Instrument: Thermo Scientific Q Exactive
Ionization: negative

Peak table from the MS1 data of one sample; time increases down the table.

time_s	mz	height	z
259	116.050	1.2e5	-
259	267.090	3.9e5	1
259	255.052	2.8e5	-
260	195.976	2.8e5	-
260	171.102	1.3e5	-
260	265.075	6.1e5	1
260	140.976	2.9e5	-
260	142.973	2.8e5	-
260	738.506	1.6e5	1
260	764.522	1.4e5	1
260	87.972	1.4e5	-
260	334.252	1.2e5	1
260	193.979	2.3e5	-
260	197.973	1.3e5	-
261	115.076	5.8e5	1
261	101.061	4.1e5	-
261	215.014	1.7e5	-
261	70.946	8.6e5	-
261	71.013	8.5e5	1
261	72.943	6.5e5	-
261	762.507	2.3e5	1
261	533.119	1.8e5	1
261	467.156	1.3e5	-
261	74.940	1.2e5	-
261	426.184	1.2e5	1
261	888.529	1.1e5	1
261	261.033	1.5e5	-
261	531.123	1.3e5	1
262	888.574	1.6e5	1
262	192.066	1.7e5	-
262	480.117	1.3e5	1
262	846.561	1.2e5	1
262	864.530	3.5e5	1
262	183.066	2.5e5	1
262	205.035	1.1e5	-
262	868.559	1.1e5	1
263	841.534	4.4e5	-
263	864.575	4.0e5	-
263	241.012	1.8e5	-
263	843.544	1.5e5	-
263	974.273	1.1e5	1
263	147.066	3.4e5	1
263	406.421	9.0e5	-
263	868.605	1.4e5	-
264	840.530	8.8e5	-
264	405.897	8.1e5	1
264	842.540	3.7e5	-
264	865.578	2.3e5	1
264	171.056	1.2e5	-
264	119.017	7.5e5	-
264	844.562	3.1e5	1
264	814.515	1.9e5	1
264	840.574	6.1e5	1
264	345.087	2.0e5	-
264	251.037	2.0e5	-
264	333.110	1.2e5	-
265	407.421	1.2e5	-
265	117.019	3.3e5	-
265	393.277	1.6e5	-
265	331.149	1.1e5	-
266	313.099	4.3e5	-
266	96.969	3.9e5	-
266	75.008	2.4e5	-
266	241.030	1.9e5	-
266	277.122	1.5e5	-
266	94.980	8.5e5	-
266	73.029	6.3e5	-
266	502.155	2.6e5	-
266	404.150	1.4e5	-
266	87.045	3.0e5	-
267	126.905	4.8e5	-
267	208.934	3.2e5	-
267	78.918	2.8e5	-
267	150.056	2.6e5	-
267	98.967	1.6e5	-
267	86.024	1.4e5	-
267	210.931	1.5e5	-
267	76.970	1.2e5	-
267	121.040	5.1e5	-
267	365.245	2.2e5	1
267	464.126	2.0e5	-
267	315.096	1.6e5	-
267	103.040	1.3e5	-
268	146.024	6.6e5	-
268	850.320	5.9e5	-
268	204.043	2.2e5	-
268	816.574	2.0e5	1
268	101.669	1.7e5	-
268	403.140	1.4e5	-
268	147.032	1.4e5	-
268	119.017	7.9e5	-
268	168.066	7.1e5	1
268	417.322	1.1e5	-
268	792.530	4.3e5	1
268	98.967	1.8e5	-
268	243.046	1.5e5	-
269	89.024	5.1e5	1
269	179.038	4.6e5	1
269	219.175	1.7e5	-
269	85.029	1.1e5	-
269	175.001	1.9e5	-
269	187.051	1.1e5	-
269	126.905	5.2e5	-
269	332.915	1.2e5	-
270	367.165	4.7e5	-
270	73.029	6.0e5	-
270	488.168	1.8e5	-
271	851.316	4.6e5	-
271	402.137	4.5e5	-
271	71.013	4.4e5	-
271	118.030	1.9e5	-
271	258.921	1.1e5	-
271	444.139	7.9e5	-
271	312.908	3.3e5	1
271	330.918	2.8e5	1
272	121.040	4.9e5	-
272	276.978	3.2e5	1
272	152.035	1.3e5	-
272	443.146	6.3e5	-
272	404.133	1.6e5	-
272	181.061	1.4e5	-
273	406.914	3.2e5	-
273	445.143	2.3e5	-
273	198.954	2.3e5	-
273	278.974	1.3e5	-
273	252.941	1.1e5	-
273	126.905	5.1e5	-
274	94.980	6.3e5	-
274	72.943	4.1e5	-
274	852.319	2.3e5	-
275	886.296	1.9e5	-
275	73.029	6.0e5	-
275	126.905	5.1e5	-
275	379.136	2.3e5	-
275	888.293	1.3e5	-
276	130.087	1.4e5	-
276	75.008	1.9e5	-
277	98.967	1.2e5	-
278	406.434	8.4e5	-
278	977.274	1.2e5	-
279	94.980	4.8e5	-
279	407.425	2.0e5	-
279	401.153	3.3e5	-
279	885.294	3.0e5	-
279	87.045	2.9e5	-
279	478.120	2.7e5	-
279	887.291	2.5e5	-
279	978.268	1.2e5	1
279	578.301	1.1e5	1
279	974.273	1.6e5	1
280	85.999	6.8e5	-
280	146.024	5.7e5	-
280	71.013	5.1e5	-
280	135.045	2.9e5	-
281	976.270	2.1e5	-
282	115.076	3.6e5	-
282	112.985	1.1e5	-
282	405.899	4.5e5	1
282	138.019	3.5e5	-
283	135.045	2.9e5	-
283	140.975	2.9e5	-
283	405.912	4.4e5	1
284	480.116	1.6e5	-
284	530.301	1.2e5	-
284	406.438	2.2e5	-
285	115.076	3.3e5	-
285	407.427	1.1e5	-
287	406.425	4.0e5	-
287	405.914	2.1e5	-
287	531.123	2.3e5	-
288	533.120	2.4e5	1
288	586.124	1.2e5	1
288	406.421	1.9e5	1
291	332.059	2.9e5	1
291	356.103	1.3e5	-
291	105.989	1.2e5	-
293	405.898	1.3e5	-
294	144.045	3.4e5	-
294	405.911	1.2e5	1
311	169.007	1.6e5	-
314	116.004	3.1e5	-
318	222.010	1.8e5	-
319	118.001	2.0e5	-
320	226.004	1.2e5	-
320	224.007	2.4e5	-
327	148.040	3.2e5	-
328	257.068	1.1e5	-
401	169.070	6.2e5	-
401	166.051	6.2e5	-
403	205.046	1.6e5	-
404	122.061	2.5e5	-
404	206.040	5.9e5	-
405	138.056	4.0e5	-
406	151.059	2.0e5	-
407	839.003	1.2e5	-
418	481.322	1.2e5	-
419	236.105	2.7e5	-
419	221.154	1.8e5	-
420	331.149	3.2e5	-
422	136.051	1.1e5	-
424	410.651	1.1e5	-
425	183.060	1.3e5	-
425	118.041	1.1e5	-
428	785.002	1.3e5	-
430	265.075	1.4e5	-
430	294.601	1.1e5	-
430	286.604	2.5e5	-
430	243.046	1.2e5	-
430	267.090	1.1e5	-
431	461.249	5.7e5	2
431	348.177	3.7e5	-
431	341.170	3.3e5	2
431	923.503	3.0e5	-
431	83.025	2.5e5	-
431	241.030	2.2e5	-
431	200.050	1.1e5	-
431	328.162	5.7e5	2
431	314.081	2.7e5	-
431	329.170	2.5e5	2
431	189.004	2.1e5	-
431	335.152	1.7e5	2
431	606.310	1.4e5	-
431	885.549	1.2e5	1
431	513.905	1.2e5	-
431	506.324	1.1e5	-
431	460.216	2.2e5	-
431	462.232	2.1e5	-
431	467.155	2.0e5	-
431	562.335	1.8e5	-
431	446.201	1.4e5	-
431	620.335	1.3e5	-
431	438.231	1.2e5	-
431	327.181	1.2e5	-
431	188.035	1.1e5	-
431	226.012	1.1e5	-
431	466.293	1.1e5	-
432	296.617	8.6e5	2
432	478.294	4.5e5	1
432	528.308	3.6e5	1
432	508.340	3.3e5	1
432	117.019	2.9e5	-
432	626.346	2.8e5	1
432	208.986	2.2e5	-
432	490.264	1.9e5	-
432	356.175	1.8e5	-
432	171.056	1.6e5	-
432	252.054	1.5e5	-
432	412.217	1.5e5	-
432	498.262	1.4e5	-
432	348.679	1.4e5	-
432	436.216	1.4e5	-
432	327.154	1.2e5	-
432	933.533	1.2e5	-
432	329.087	1.2e5	-
432	271.041	1.1e5	-
432	179.035	1.1e5	-
432	210.983	1.1e5	-
432	476.278	7.3e5	1
432	410.200	6.6e5	1
432	336.159	4.3e5	2
432	643.288	3.8e5	1
432	488.247	3.0e5	1
432	142.998	2.4e5	-
432	504.309	2.3e5	1
432	260.104	2.2e5	-
432	580.361	2.1e5	-
432	645.303	1.9e5	-
432	206.082	1.7e5	-
432	924.507	1.4e5	-
432	448.216	1.3e5	-
432	161.009	1.3e5	-
432	697.357	1.2e5	-
432	433.235	3.1e5	1
432	122.976	2.6e5	-
432	576.286	2.2e5	1
432	343.149	2.1e5	-
432	528.285	1.8e5	-
432	464.247	1.7e5	-
432	496.268	1.6e5	-
432	435.252	1.5e5	-
432	530.692	1.3e5	-
433	568.267	6.3e5	1
433	524.298	5.7e5	1
433	544.317	4.4e5	1
433	544.267	4.4e5	1
433	604.317	3.2e5	1
433	406.167	3.2e5	-
433	409.236	2.8e5	-
433	457.236	2.4e5	-
433	481.236	1.7e5	-
433	245.093	1.6e5	-
433	597.305	1.5e5	-
433	144.045	1.4e5	-
433	436.245	1.2e5	-
433	398.104	1.2e5	-
433	192.066	8.4e5	1
433	208.934	2.1e5	-
433	412.246	1.3e5	-
433	226.996	3.1e5	-
433	201.055	1.6e5	-
433	134.894	1.5e5	-
433	224.165	1.3e5	-
434	595.288	3.3e5	-
434	218.034	2.9e5	-
434	365.246	1.1e5	-
435	160.842	4.1e5	-
435	285.126	1.8e5	-
436	571.288	1.4e5	-
437	100.004	2.1e5	-
441	231.077	2.0e5	-
441	530.279	2.3e5	1
441	661.276	2.0e5	1
443	162.839	3.5e5	-
444	141.030	1.2e5	-
444	143.028	1.1e5	-
445	834.010	1.2e5	-
445	625.993	1.1e5	-
446	234.048	1.2e5	-
446	596.495	1.8e5	-
446	140.922	1.3e5	-
447	178.051	1.7e5	-
447	871.342	1.1e5	-
448	304.978	2.1e5	-
448	784.005	1.3e5	-
449	70.926	1.3e5	-
449	142.917	1.3e5	-
449	594.498	1.1e5	-
449	172.098	1.7e5	-
449	944.011	1.8e5	-
450	622.997	1.4e5	-
450	837.505	1.8e5	-
450	159.085	1.2e5	-
450	839.003	2.5e5	-
450	534.990	1.2e5	-
451	123.048	1.7e5	-
451	597.494	1.7e5	-
451	926.342	1.2e5	-
452	498.262	3.4e5	1
452	873.340	1.5e5	-
452	595.496	1.5e5	-
452	116.035	1.2e5	-
452	604.329	1.2e5	-
452	462.286	1.1e5	-
452	158.082	2.0e5	-
452	874.005	1.6e5	-
452	528.263	1.3e5	-
452	263.628	1.1e5	-
453	144.030	2.1e5	-
453	108.029	2.1e5	-
453	502.317	1.3e5	-
454	464.301	5.1e5	1
454	500.278	3.3e5	-
454	496.327	2.3e5	-
454	459.993	1.9e5	-
455	549.995	1.6e5	-
455	143.027	1.3e5	-
455	141.029	1.2e5	-
455	70.965	1.2e5	-
455	502.275	1.1e5	-
456	783.005	2.8e5	-
456	785.002	2.7e5	-
456	486.495	1.1e5	-
456	243.062	2.5e5	-
456	541.495	1.4e5	-
456	501.281	1.2e5	-
456	514.660	2.1e5	-
456	621.998	1.6e5	-
456	606.993	1.5e5	-
457	280.042	1.9e5	-
457	694.333	1.2e5	-
458	274.482	2.5e5	-
458	481.322	2.9e5	-
458	386.480	1.7e5	-
458	764.671	1.6e5	-
458	598.492	1.6e5	-
458	278.476	1.5e5	-
458	137.986	1.1e5	-
458	143.027	1.3e5	-
458	141.029	1.3e5	-
458	70.965	1.2e5	-
459	246.991	1.6e5	-
460	128.035	8.3e5	-
460	730.002	2.0e5	-
460	804.000	1.3e5	-
461	499.323	1.2e5	-
462	500.321	6.9e5	1
462	500.987	3.7e5	-
462	692.669	3.3e5	-
462	554.656	1.7e5	-
462	71.013	1.6e5	-
462	657.334	1.3e5	-
463	445.987	4.2e5	-
463	146.028	3.5e5	-
463	492.486	2.9e5	-
463	409.320	2.4e5	-
463	518.987	2.3e5	-
463	642.329	2.1e5	-
463	586.662	1.4e5	-
463	768.665	1.2e5	-
464	281.036	5.2e5	1
